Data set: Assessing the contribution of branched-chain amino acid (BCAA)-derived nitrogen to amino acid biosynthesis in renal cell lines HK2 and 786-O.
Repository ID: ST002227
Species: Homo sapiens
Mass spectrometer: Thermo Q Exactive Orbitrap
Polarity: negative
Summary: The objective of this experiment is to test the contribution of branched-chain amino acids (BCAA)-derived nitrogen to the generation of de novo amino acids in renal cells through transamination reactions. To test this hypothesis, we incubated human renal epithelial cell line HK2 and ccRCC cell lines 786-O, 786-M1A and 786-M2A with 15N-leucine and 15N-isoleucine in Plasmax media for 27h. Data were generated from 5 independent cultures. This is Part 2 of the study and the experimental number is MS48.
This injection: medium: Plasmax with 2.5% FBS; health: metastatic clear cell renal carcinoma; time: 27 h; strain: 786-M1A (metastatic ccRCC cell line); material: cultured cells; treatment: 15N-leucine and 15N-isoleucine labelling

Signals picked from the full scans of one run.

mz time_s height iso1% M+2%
262.005 561 1.7e5 - -
258.008 561 1.1e5 - -
187.060 561 7.8e4 - -
299.040 561 6.1e4 - -
219.208 561 5.5e4 - -
301.058 563 4.3e5 9 -
304.015 563 1.1e5 - -
349.160 563 9.9e4 - -
279.076 563 9.1e4 - -
116.959 563 8.8e4 - -
327.077 563 6.0e4 - -
421.225 563 5.7e4 - -
277.058 564 5.0e5 - -
310.125 564 3.8e5 13 -
93.045 564 1.9e5 - -
154.080 564 1.1e5 - -
260.128 564 9.5e4 - -
149.045 564 9.2e4 - -
94.977 564 6.7e4 - -
133.087 564 6.1e4 - -
239.076 564 5.7e4 - -
139.022 564 5.4e4 - -
121.029 565 8.1e5 - -
89.037 565 5.5e5 - -
102.056 565 4.0e5 5 -
188.092 565 2.4e5 - -
436.164 565 1.4e5 - -
96.977 566 3.5e5 - -
114.936 566 1.9e5 - -
394.146 566 1.5e5 - -
305.095 566 1.4e5 - -
261.131 566 1.3e5 - -
115.920 566 1.1e5 - -
219.185 566 9.1e4 - -
589.214 566 5.9e4 - -
227.128 566 5.0e4 - -
330.170 566 5.0e4 - -
562.196 566 5.0e4 - -
328.026 568 7.7e5 12 10
169.098 568 6.7e5 - -
